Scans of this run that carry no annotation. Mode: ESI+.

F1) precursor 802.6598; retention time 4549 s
Peak m/z = 184.000 784.781
Intensity = 1000 149

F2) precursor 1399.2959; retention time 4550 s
Peak m/z = 379.317 409.452 503.569 531.507 561.688 563.636 583.464 652.434 682.177 821.338 834.639 849.952 885.940 891.875 900.137 917.819 958.125 986.107 1040.016 1113.839 1142.933 1158.148 1170.457 1245.770 1258.387 1286.232 1305.957 1328.679 1340.525 1341.759 1349.574 1355.915 1363.181 1368.229 1381.706 1382.578
Intensity = 143 213 199 86 228 82 214 191 268 67 78 193 153 176 244 201 134 284 107 244 182 168 180 330 238 152 309 114 96 110 294 276 115 140 335 1000

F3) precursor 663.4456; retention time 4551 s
Peak m/z = 439.198 495.259 551.320 607.382
Intensity = 130 1000 727 186

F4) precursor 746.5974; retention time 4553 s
Peak m/z = 184.007 482.385 547.359 605.586 703.686 727.839 728.706 729.475
Intensity = 1000 20 72 195 22 23 31 64

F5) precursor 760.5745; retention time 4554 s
Peak m/z = 183.989 281.069 505.215 547.488 619.670 702.630 741.708 742.669 743.695
Intensity = 1000 22 36 48 53 46 23 49 91

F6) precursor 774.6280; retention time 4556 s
Peak m/z = 183.959 184.972 633.708 714.878 731.589 738.855 756.692 757.559
Intensity = 1000 78 23 34 154 35 46 42

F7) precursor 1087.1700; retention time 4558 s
Peak m/z = 652.419 756.783 764.713 835.600 879.642 891.428 963.072 1032.638 1043.149 1046.045 1051.464 1062.228 1069.297 1070.854
Intensity = 339 68 711 232 172 178 215 235 206 194 367 162 1000 925

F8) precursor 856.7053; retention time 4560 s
Peak m/z = 183.998 185.065 592.579 616.557 796.895
Intensity = 1000 20 28 20 20

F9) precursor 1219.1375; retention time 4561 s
Peak m/z = 388.096 480.189 572.201 625.632 629.299 687.892 709.785 848.656 918.165 922.812 991.251 1013.236 1033.178 1061.667 1064.459 1107.287 1119.173 1133.353 1159.268 1162.438 1163.228 1164.987 1166.385 1177.384 1179.370 1190.379 1201.327
Intensity = 69 66 122 151 137 46 136 208 1000 56 57 161 82 52 57 83 88 162 139 199 269 123 109 181 157 271 697

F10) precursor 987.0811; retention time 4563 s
Peak m/z = 387.960 390.108 424.150 426.044 453.043 514.388 571.117 575.838 577.647 593.611 601.641 602.487 603.611 632.445 659.694 685.798 687.748 690.944 699.727 705.224 712.651 715.810 716.773 731.414 759.060 783.985 801.747 838.060 926.917 944.097 947.336 950.635 951.711 968.763 970.028 971.098
Intensity = 41 56 70 54 51 55 42 94 95 42 59 41 457 78 158 45 672 82 44 66 44 121 41 43 45 58 52 52 111 42 42 56 171 253 1000 40

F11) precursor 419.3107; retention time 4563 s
Peak m/z = 95.084 109.100 115.151 117.069 123.079 123.116 135.078 149.021 206.846 207.968 224.972 275.967 310.088 322.052 335.120 355.412 371.954 379.020 395.181 402.321 419.305
Intensity = 93 65 30 69 43 41 219 1000 35 56 42 52 44 31 36 38 36 36 35 36 147

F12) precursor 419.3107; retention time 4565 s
Peak m/z = 127.088 149.047 221.183 259.210 265.173 273.755 275.114 293.169 307.335 321.216 322.880 359.220 361.211 375.258 377.226 401.279 402.255
Intensity = 424 129 23 26 36 36 1000 318 25 30 24 102 26 36 25 317 125

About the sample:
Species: Homo sapiens
Acquired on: LTQ Orbitrap Velos
Method: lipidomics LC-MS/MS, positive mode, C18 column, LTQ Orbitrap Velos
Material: cultured lung cells, lipid extract
Strain: Calu-3
Extract: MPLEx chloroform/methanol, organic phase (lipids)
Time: 48 h
Treatment: mock infection
Dataset: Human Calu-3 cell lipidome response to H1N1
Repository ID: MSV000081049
